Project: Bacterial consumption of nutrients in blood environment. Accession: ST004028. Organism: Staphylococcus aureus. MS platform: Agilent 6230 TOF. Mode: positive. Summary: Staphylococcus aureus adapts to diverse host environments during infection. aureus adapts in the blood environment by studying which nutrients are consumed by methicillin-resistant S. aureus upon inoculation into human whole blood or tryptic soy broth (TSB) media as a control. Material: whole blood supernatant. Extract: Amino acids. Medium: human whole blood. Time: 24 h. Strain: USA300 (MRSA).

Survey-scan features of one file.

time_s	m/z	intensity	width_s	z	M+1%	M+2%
1316	228.101	2.3e4	4	-	-	-
1316	223.102	1.9e4	38	-	-	-
1316	270.114	1.4e4	26	-	-	-
1316	200.053	1.2e4	18	-	-	-
1316	219.057	8.2e3	102	-	-	-
1317	248.092	1.2e4	7	-	-	-
1317	291.104	1.1e4	128	-	-	-
1317	213.142	9.7e3	28	-	-	-
1317	296.159	9.5e3	17	-	-	-
1317	115.552	7.1e3	108	-	-	-
1318	192.082	1.0e4	4	-	-	-
1318	313.161	1.0e4	27	-	-	-
1318	133.559	6.5e3	125	-	-	-
1319	189.064	6.7e3	11	-	-	-
1319	339.207	6.4e3	7	-	-	-
1320	56.976	8.7e3	13	-	-	-
1320	266.112	6.8e3	11	-	-	-
1321	272.102	9.4e3	115	-	-	-
1322	322.185	1.7e4	7	-	-	-
1322	216.090	7.5e3	24	-	-	-
1323	127.048	2.9e4	26	-	-	-
1323	246.124	1.2e4	36	-	-	-
1323	280.162	1.1e4	88	-	-	-
1323	294.014	7.3e3	24	-	-	-
1323	213.569	6.4e3	12	-	-	-
1324	199.082	9.3e3	5	-	-	-
1325	315.025	9.6e3	69	-	-	-
1325	252.990	6.5e3	21	-	-	-
1326	399.240	7.0e3	21	-	-	-
1327	159.009	1.4e4	16	-	-	-
1327	248.084	1.2e4	18	-	-	-
1327	278.142	1.0e4	13	-	-	-
1327	266.109	7.4e3	5	-	-	-
1327	62.490	6.3e3	68	-	-	-
1328	228.098	2.3e4	40	-	-	-
1328	235.112	1.4e4	28	-	-	-
1328	339.170	6.4e3	10	-	-	-
1329	295.207	2.1e4	19	-	-	-
1329	200.006	1.4e4	18	-	-	-
1329	184.549	9.4e3	13	-	-	-
1330	327.144	1.1e4	31	-	-	-
1330	236.120	1.1e4	27	-	-	-
1330	176.043	8.4e3	82	-	-	-
1330	362.980	6.9e3	33	-	-	-
1331	232.103	1.4e4	79	-	-	-
1332	254.117	8.7e3	16	-	-	-
1332	399.244	8.3e3	44	-	-	-
1333	212.107	7.3e3	9	-	-	-
1334	213.104	1.5e4	8	-	-	-
1334	315.031	8.2e3	9	-	-	-
1334	321.027	7.3e3	81	-	-	-
1334	256.116	6.4e3	7	-	-	-
1335	104.105	1.4e4	57	-	-	-
1335	199.086	9.2e3	10	-	-	-
1335	273.086	8.6e3	6	-	-	-
1335	209.184	7.4e3	30	-	-	-
1335	250.177	6.5e3	19	-	-	-
1336	240.126	9.2e3	26	-	-	-
1336	56.974	8.6e3	32	-	-	-
1336	352.953	7.2e3	17	-	-	-
1336	263.178	6.4e3	31	-	-	-
1337	203.059	1.6e4	18	-	-	-
1337	189.064	7.1e3	9	-	-	-
1337	77.508	6.4e3	17	-	-	-
1338	159.007	1.4e4	17	-	-	-
1338	200.006	1.4e4	8	-	-	-
1338	170.078	1.3e4	44	-	-	-
1338	281.138	1.1e4	20	-	-	-
1338	224.105	7.6e3	12	-	-	-
1339	278.204	1.8e4	29	-	-	-
1339	322.183	1.6e4	35	-	-	-
1339	229.053	1.4e4	21	-	-	-
1339	115.080	1.3e4	78	-	-	-
1339	218.147	7.3e3	17	-	-	-
1342	235.118	1.3e4	19	-	-	-
1343	112.554	1.2e4	52	-	-	-
1343	192.082	9.5e3	7	-	-	-
1343	292.143	7.0e3	13	-	-	-
1344	302.973	7.8e3	75	-	-	-
1344	176.139	6.6e3	113	-	-	-
1344	280.263	6.3e3	81	-	-	-
1346	203.062	1.8e4	84	-	-	-
1346	297.151	1.1e4	16	-	-	-
1346	319.140	1.0e4	131	-	-	-
1346	113.049	8.8e3	102	-	-	-
1347	329.158	8.1e3	130	-	-	-
1347	273.167	6.4e3	10	-	-	-
1348	241.100	3.3e4	134	-	-	-
1348	127.031	3.2e4	14	-	-	-
1348	127.069	2.9e4	14	-	-	-
1348	277.127	1.0e4	13	-	-	-
1348	192.086	9.4e3	6	-	-	-
1349	112.550	9.4e3	8	-	-	-
1349	323.160	9.1e3	27	-	-	-
1351	170.081	1.3e4	18	-	-	-
1351	287.094	1.2e4	45	-	-	-
1351	273.085	9.7e3	6	-	-	-
1352	270.114	1.3e4	20	-	-	-
1352	313.161	9.3e3	20	-	-	-
1353	205.059	1.6e4	49	-	-	-
1353	285.113	1.4e4	141	-	-	-
1353	256.122	7.1e3	7	-	-	-
1354	234.113	1.2e4	31	-	-	-
1354	149.581	1.2e4	85	-	-	-
1354	209.184	7.2e3	8	-	-	-
1356	248.083	1.1e4	16	-	-	-
1356	273.091	9.6e3	8	-	-	-
1356	212.104	8.1e3	23	-	-	-
1356	369.065	6.9e3	94	-	-	-
1357	233.082	1.4e4	25	-	-	-
1357	297.157	1.2e4	68	-	-	-
1357	219.137	6.7e3	13	-	-	-
1358	323.164	7.9e3	9	-	-	-
1358	276.214	6.7e3	50	-	-	-
1359	278.144	1.1e4	17	-	-	-
1359	345.019	6.6e3	24	-	-	-
1360	203.060	1.7e4	10	-	-	-
1360	235.121	1.5e4	20	-	-	-
1360	170.078	1.3e4	21	-	-	-
1360	313.999	9.2e3	21	-	-	-
1360	315.024	7.4e3	14	-	-	-
1360	159.079	6.7e3	6	-	-	-
1361	205.059	1.5e4	17	-	-	-
1361	84.995	1.1e4	35	-	-	-
1361	321.140	6.8e3	25	-	-	-
1362	159.010	1.3e4	8	-	-	-
1362	323.157	8.7e3	11	-	-	-
1363	325.161	8.3e3	16	-	-	-
1363	294.013	7.1e3	25	-	-	-
1364	293.135	2.7e4	142	-	-	-
1364	309.143	1.4e4	56	-	-	-
1364	232.105	1.4e4	16	-	-	-
1364	172.030	1.3e4	133	-	-	-
1364	256.112	6.4e3	7	-	-	-
1365	233.079	1.4e4	10	-	-	-
1365	280.157	1.0e4	9	-	-	-
1365	224.106	7.7e3	49	-	-	-
1365	266.111	7.4e3	32	-	-	-
1365	316.977	7.3e3	60	-	-	-
1366	295.207	2.0e4	10	-	-	-
1366	262.100	1.3e4	12	-	-	-
1366	297.152	1.0e4	8	-	-	-
1366	142.071	1.0e4	64	-	-	-
1366	276.091	8.7e3	19	-	-	-
1366	328.970	6.8e3	67	-	-	-
1366	250.177	6.4e3	9	-	-	-
1367	279.132	1.4e4	10	-	-	-
1367	179.541	8.8e3	119	-	-	-
1367	147.001	6.6e3	23	-	-	-
1367	104.061	6.5e3	10	-	-	-
1368	223.105	1.9e4	8	-	-	-
1368	144.118	1.7e4	49	-	-	-
1368	203.063	1.6e4	5	-	-	-
1368	281.134	1.2e4	28	-	-	-
1368	172.090	9.7e3	7	-	-	-
1369	176.043	7.5e3	43	-	-	-
1369	219.139	6.6e3	9	-	-	-
1369	290.122	6.4e3	26	-	-	-
1371	278.213	1.7e4	16	-	-	-
1371	305.116	1.2e4	18	-	-	-
1371	352.953	7.0e3	11	-	-	-
1372	209.186	6.7e3	10	-	-	-
1373	278.202	1.7e4	15	-	-	-
1373	150.571	7.7e3	134	-	-	-
1374	248.082	1.2e4	10	-	-	-
1374	277.126	9.0e3	9	-	-	-
1374	232.152	8.2e3	6	-	-	-
1375	203.061	1.7e4	63	-	-	-
1375	270.115	1.3e4	38	-	-	-
1375	327.145	1.2e4	36	-	-	-
1375	291.101	1.1e4	24	-	-	-
1375	315.025	8.1e3	9	-	-	-
1375	329.158	7.7e3	55	-	-	-
1377	322.188	1.8e4	26	-	-	-
1377	235.116	1.5e4	13	-	-	-
1377	263.179	6.6e3	24	-	-	-
1377	258.172	6.3e3	8	-	-	-
1378	159.010	1.4e4	16	-	-	-
1378	200.006	1.2e4	10	-	-	-
1378	335.038	9.8e3	12	-	-	-
1378	319.142	9.4e3	13	-	-	-
1379	127.069	2.8e4	13	-	-	-
1379	268.125	9.6e3	61	-	-	-
1379	216.087	7.7e3	28	-	-	-
1380	273.081	8.7e3	17	-	-	-
1380	175.033	7.1e3	5	-	-	-
1381	236.122	1.0e4	6	-	-	-
1381	192.083	9.5e3	15	-	-	-
1381	290.126	7.2e3	9	-	-	-
1381	252.990	6.3e3	10	-	-	-
1382	295.205	2.3e4	62	-	-	-
1382	62.490	6.7e3	15	-	-	-
1382	218.146	6.4e3	15	-	-	-
1383	232.103	1.3e4	10	-	-	-
1383	281.138	1.2e4	27	-	-	-
1383	352.954	7.8e3	22	-	-	-
1383	294.012	7.3e3	58	-	-	-
1384	313.161	1.0e4	26	-	-	-
1384	142.071	1.0e4	25	-	-	-
1384	224.110	7.5e3	13	-	-	-
1385	144.118	1.6e4	24	-	-	-
1385	159.007	1.2e4	14	-	-	-
1385	323.164	9.7e3	6	-	-	-
1385	520.343	7.0e3	72	-	-	-
1385	115.552	6.8e3	32	-	-	-
1385	209.183	6.8e3	11	-	-	-
1386	246.124	1.3e4	52	-	-	-
1386	322.244	7.7e3	11	-	-	-
1386	147.003	6.4e3	7	-	-	-
1387	279.126	1.3e4	13	-	-	-
1387	199.087	9.9e3	91	-	-	-
1387	315.030	8.2e3	13	-	-	-
1387	294.016	6.9e3	25	-	-	-
1388	325.160	8.7e3	48	-	-	-
1388	266.114	6.8e3	6	-	-	-
1390	313.998	1.0e4	25	-	-	-
1390	296.158	9.7e3	73	-	-	-
1390	240.126	9.5e3	53	-	-	-
1392	127.069	2.9e4	21	-	-	-
1392	287.092	1.2e4	9	-	-	-
1392	277.124	1.0e4	8	-	-	-
1392	189.058	6.6e3	4	-	-	-
1393	104.105	1.4e4	49	-	-	-
1393	219.058	8.6e3	36	-	-	-
1394	309.144	1.5e4	39	-	-	-
1394	170.079	1.4e4	54	-	-	-
1394	316.977	6.4e3	15	-	-	-
1395	323.159	9.2e3	11	-	-	-
1395	248.152	7.5e3	23	-	-	-
1395	381.206	7.2e3	6	-	-	-
1396	205.062	1.5e4	6	-	-	-
1398	233.078	1.5e4	18	-	-	-
1399	127.031	3.2e4	21	-	-	-
1400	272.102	1.0e4	30	-	-	-
1400	212.105	8.4e3	28	-	-	-
1401	76.039	1.5e4	13	-	-	-
1401	287.093	1.3e4	19	-	-	-
1401	219.136	7.4e3	13	-	-	-
1402	297.154	1.2e4	32	-	-	-
1402	159.077	7.1e3	7	-	-	-
1403	234.115	1.3e4	54	-	-	-
1403	262.097	1.3e4	102	-	-	-
1403	209.184	7.0e3	13	-	-	-
1403	147.002	6.3e3	33	-	-	-
1404	273.078	8.2e3	10	-	-	-
1404	292.148	7.3e3	12	-	-	-
1404	328.969	6.5e3	6	-	-	-
1405	171.090	1.6e4	45	-	-	-
1405	233.082	1.3e4	13	-	-	-
1406	115.048	2.8e4	8	-	-	-
1406	144.119	1.5e4	5	-	-	-
1406	327.145	1.2e4	12	-	-	-
1406	276.087	8.0e3	33	-	-	-
1406	189.062	6.7e3	8	-	-	-
1406	273.165	6.6e3	133	-	-	-
1406	256.115	6.4e3	17	-	-	-
1407	281.138	1.2e4	20	-	-	-
1407	254.123	8.9e3	9	-	-	-
1407	273.168	6.7e3	10	-	-	-
1407	339.207	6.5e3	6	-	-	-
1408	224.109	7.6e3	17	-	-	-
1408	218.150	6.9e3	20	-	-	-
1408	175.033	6.3e3	4	-	-	-
1409	263.095	1.6e4	6	-	-	-
1409	192.081	9.5e3	13	-	-	-
1411	381.208	7.1e3	17	-	-	-
1411	248.157	6.6e3	12	-	-	-
1412	234.113	1.4e4	19	-	-	-
1412	84.995	1.2e4	13	-	-	-
1412	315.029	8.7e3	7	-	-	-
1413	104.060	6.5e3	22	-	-	-
1414	127.048	2.9e4	5	-	-	-
1414	321.135	7.0e3	16	-	-	-
1415	233.077	1.5e4	9	-	-	-
1415	248.084	1.2e4	42	-	-	-
1415	301.114	6.6e3	10	-	-	-
1417	192.085	1.0e4	6	-	-	-
1417	276.154	6.3e3	29	-	-	-
1418	159.006	1.2e4	13	-	-	-
1418	337.052	1.0e4	16	-	-	-
1419	159.011	1.3e4	8	-	-	-
1419	290.126	7.4e3	23	-	-	-
1419	351.182	7.1e3	19	-	-	-
1419	219.138	6.7e3	11	-	-	-
1420	212.109	7.9e3	8	-	-	-
1421	232.103	1.4e4	33	-	-	-
1423	273.086	9.8e3	6	-	-	-
1423	192.081	9.6e3	9	-	-	-
1424	280.158	1.1e4	6	-	-	-
1426	292.147	7.5e3	16	-	-	-
1427	335.036	9.4e3	44	-	-	-
1427	67.522	6.7e3	106	-	-	-
1428	302.974	7.6e3	11	-	-	-
1428	256.119	6.7e3	9	-	-	-
1429	218.146	6.5e3	8	-	-	-
1430	189.066	7.4e3	10	-	-	-
1433	232.106	1.4e4	8	-	-	-
